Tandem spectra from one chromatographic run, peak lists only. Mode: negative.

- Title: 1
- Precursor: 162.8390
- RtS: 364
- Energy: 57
m/z|I(rel)
162.839|1000
118.993|11
END

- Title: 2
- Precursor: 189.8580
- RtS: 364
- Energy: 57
m/z|I(rel)
143.865|1000
161.876|570
61.988|411
189.858|173
101.952|51
END

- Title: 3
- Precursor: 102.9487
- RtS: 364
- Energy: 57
m/z|I(rel)
87.925|1000
64.908|387
86.241|385
52.508|378
100.699|372
87.261|365
61.757|356
68.736|355
94.398|341
END

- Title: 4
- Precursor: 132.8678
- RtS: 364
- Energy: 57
m/z|I(rel)
132.868|1000
53.626|17
77.435|16
65.212|16
END

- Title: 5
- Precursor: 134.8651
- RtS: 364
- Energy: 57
m/z|I(rel)
134.865|1000
58.892|18
103.913|16
104.914|15
END

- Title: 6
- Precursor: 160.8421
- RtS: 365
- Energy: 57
m/z|I(rel)
160.842|1000
160.804|13
160.867|9
160.873|9
160.888|8
END

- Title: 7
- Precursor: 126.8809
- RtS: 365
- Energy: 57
m/z|I(rel)
126.882|1000
120.868|114
97.016|101
END

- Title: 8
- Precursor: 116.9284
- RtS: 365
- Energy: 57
m/z|I(rel)
116.928|1000
99.926|698
73.029|88
101.897|31
END

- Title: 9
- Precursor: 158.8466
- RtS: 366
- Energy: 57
m/z|I(rel)
158.847|1000
93.158|43
58.205|41
64.899|38
85.814|36
82.637|33
END

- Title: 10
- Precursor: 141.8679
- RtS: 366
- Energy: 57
m/z|I(rel)
141.868|1000
72.546|192
70.279|169
94.508|160
51.336|160
END

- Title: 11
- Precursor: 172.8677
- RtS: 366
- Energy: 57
m/z|I(rel)
128.878|1000
154.947|81
END

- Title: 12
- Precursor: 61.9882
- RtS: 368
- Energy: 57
m/z|I(rel)
61.988|1000
END

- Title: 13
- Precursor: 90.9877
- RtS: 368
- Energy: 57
m/z|I(rel)
88.950|1000
57.832|912
88.958|903
75.971|898
END

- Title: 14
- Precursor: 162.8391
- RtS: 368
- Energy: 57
m/z|I(rel)
162.839|1000
118.992|8
92.996|7
END

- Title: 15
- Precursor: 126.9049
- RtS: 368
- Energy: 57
m/z|I(rel)
126.905|1000
75.807|14
82.120|12
56.163|12
END

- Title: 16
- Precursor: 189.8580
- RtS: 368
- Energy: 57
m/z|I(rel)
143.865|1000
161.876|560
61.988|363
189.858|169
END

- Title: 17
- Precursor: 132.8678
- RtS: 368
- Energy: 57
m/z|I(rel)
132.868|1000
89.367|18
87.934|17
76.238|16
69.420|16
END

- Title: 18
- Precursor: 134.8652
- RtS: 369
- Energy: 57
m/z|I(rel)
134.865|1000
79.004|19
115.895|18
76.999|15
END

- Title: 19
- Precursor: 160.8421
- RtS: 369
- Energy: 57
m/z|I(rel)
160.842|1000
160.876|13
160.878|12
160.817|7
160.798|6
160.810|5
END

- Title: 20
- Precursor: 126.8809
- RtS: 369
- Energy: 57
m/z|I(rel)
126.882|1000
104.920|126
84.044|106
END

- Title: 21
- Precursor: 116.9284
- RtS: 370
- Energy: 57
m/z|I(rel)
116.928|1000
99.926|710
73.029|66
83.987|38
END

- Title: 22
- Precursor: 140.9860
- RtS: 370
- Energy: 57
m/z|I(rel)
69.081|1000
81.212|974
END

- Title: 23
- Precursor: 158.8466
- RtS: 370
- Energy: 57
m/z|I(rel)
158.847|1000
92.996|55
54.027|47
65.975|40
61.979|40
END

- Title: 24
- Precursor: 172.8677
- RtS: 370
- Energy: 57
m/z|I(rel)
128.878|1000
154.947|95
END

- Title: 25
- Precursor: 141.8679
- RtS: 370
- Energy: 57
m/z|I(rel)
141.868|1000
138.918|155
98.050|145
107.903|136
END

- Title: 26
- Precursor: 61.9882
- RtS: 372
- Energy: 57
m/z|I(rel)
61.988|1000
END

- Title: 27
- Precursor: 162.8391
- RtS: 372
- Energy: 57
m/z|I(rel)
162.839|1000
118.993|8
92.996|6
END

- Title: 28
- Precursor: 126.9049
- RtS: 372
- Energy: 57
m/z|I(rel)
126.905|1000
52.961|14
END

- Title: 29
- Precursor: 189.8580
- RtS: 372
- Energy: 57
m/z|I(rel)
143.865|1000
161.876|561
61.988|304
189.858|152
END

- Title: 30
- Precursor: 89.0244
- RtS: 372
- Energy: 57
m/z|I(rel)
89.024|1000
54.023|101
END

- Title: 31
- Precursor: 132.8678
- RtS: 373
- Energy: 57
m/z|I(rel)
132.868|1000
59.026|17
51.015|15
END

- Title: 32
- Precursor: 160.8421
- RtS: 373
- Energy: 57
m/z|I(rel)
160.842|1000
160.808|16
160.885|9
END

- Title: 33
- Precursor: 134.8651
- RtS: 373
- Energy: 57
m/z|I(rel)
134.865|1000
64.940|15
54.677|15
63.603|15
END

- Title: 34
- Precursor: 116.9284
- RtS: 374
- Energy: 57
m/z|I(rel)
116.928|1000
99.926|625
73.030|51
97.496|36
66.478|34
73.357|31
54.741|26
END

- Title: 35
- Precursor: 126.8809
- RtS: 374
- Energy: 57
m/z|I(rel)
126.882|1000
65.020|153
104.915|134
52.026|120
END

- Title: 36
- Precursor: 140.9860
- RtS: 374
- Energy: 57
m/z|I(rel)
126.738|1000
69.747|993
78.610|938
64.481|912
107.117|885
97.024|876
71.228|859
74.646|857
57.321|776
END

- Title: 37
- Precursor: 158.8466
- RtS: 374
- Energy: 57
m/z|I(rel)
158.847|1000
61.988|144
68.996|67
104.921|53
END

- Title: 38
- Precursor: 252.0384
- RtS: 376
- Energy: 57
m/z|I(rel)
61.988|1000
157.014|236
97.965|128
249.150|107
111.987|95
END

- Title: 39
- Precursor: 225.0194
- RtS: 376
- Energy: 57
m/z|I(rel)
129.995|1000
70.946|277
94.017|276
78.959|211
220.981|205
END

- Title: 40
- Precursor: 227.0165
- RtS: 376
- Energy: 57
m/z|I(rel)
131.991|1000
92.995|454
162.999|368
129.994|367
142.993|267
128.959|180
END

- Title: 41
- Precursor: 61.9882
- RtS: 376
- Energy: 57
m/z|I(rel)
61.988|1000
END

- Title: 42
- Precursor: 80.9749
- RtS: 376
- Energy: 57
m/z|I(rel)
66.011|1000
79.096|962
55.040|913
50.076|849
72.992|847
53.053|833
59.959|808
64.941|775
52.006|769
64.946|724
END

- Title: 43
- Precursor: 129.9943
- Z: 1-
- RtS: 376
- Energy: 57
m/z|I(rel)
59.360|1000
101.164|894
100.845|892
94.697|772
90.353|763
54.187|755
93.826|727
71.229|721
72.281|714
80.169|711
57.860|700
END

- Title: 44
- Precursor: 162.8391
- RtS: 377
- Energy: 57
m/z|I(rel)
162.839|1000
118.992|37
92.996|25
END

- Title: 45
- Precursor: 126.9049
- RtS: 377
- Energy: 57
m/z|I(rel)
126.905|1000
126.882|57
126.928|15
END

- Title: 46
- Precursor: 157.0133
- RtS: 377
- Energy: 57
m/z|I(rel)
61.988|1000
END

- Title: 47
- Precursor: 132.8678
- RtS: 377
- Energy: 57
m/z|I(rel)
132.868|1000
54.872|16
55.044|16
END

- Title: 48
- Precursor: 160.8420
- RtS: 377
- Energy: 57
m/z|I(rel)
160.842|1000
62.057|8
102.024|7
END

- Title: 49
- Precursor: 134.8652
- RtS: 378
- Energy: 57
m/z|I(rel)
134.865|1000
87.244|14
53.099|13
54.952|13
END

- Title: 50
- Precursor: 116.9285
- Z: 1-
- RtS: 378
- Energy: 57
m/z|I(rel)
116.928|1000
99.926|669
73.029|87
86.923|35
END

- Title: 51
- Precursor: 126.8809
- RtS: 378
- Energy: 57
m/z|I(rel)
126.905|1000
126.881|105
126.935|13
125.872|13
END

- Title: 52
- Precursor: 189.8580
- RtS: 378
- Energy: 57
m/z|I(rel)
143.865|1000
161.876|472
61.988|379
189.858|118
101.952|65
145.942|41
END

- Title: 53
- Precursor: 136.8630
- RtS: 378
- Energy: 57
m/z|I(rel)
136.863|1000
92.920|264
83.051|42
93.035|41
END

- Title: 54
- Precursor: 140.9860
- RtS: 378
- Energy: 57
m/z|I(rel)
117.662|1000
99.226|892
115.209|891
123.211|871
63.196|858
END

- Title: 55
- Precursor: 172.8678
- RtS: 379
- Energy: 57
m/z|I(rel)
128.878|1000
154.947|132
127.871|40
END

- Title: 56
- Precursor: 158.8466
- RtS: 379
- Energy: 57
m/z|I(rel)
158.847|1000
61.988|78
73.304|47
147.290|46
143.225|44
66.888|43
50.152|43
END

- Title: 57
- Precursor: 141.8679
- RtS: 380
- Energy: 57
m/z|I(rel)
141.868|1000
129.450|146
94.746|143
129.643|141
93.442|137
78.135|127
END

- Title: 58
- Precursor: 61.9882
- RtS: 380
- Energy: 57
m/z|I(rel)
61.988|1000
END

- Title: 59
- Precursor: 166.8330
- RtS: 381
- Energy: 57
m/z|I(rel)
166.833|1000
106.290|66
84.795|63
81.192|63
143.418|59
130.670|58
END

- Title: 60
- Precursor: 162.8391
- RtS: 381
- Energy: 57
m/z|I(rel)
162.839|1000
92.996|6
END

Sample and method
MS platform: Thermo Q Exactive HF hybrid Orbitrap
Sample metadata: run type: blank
Data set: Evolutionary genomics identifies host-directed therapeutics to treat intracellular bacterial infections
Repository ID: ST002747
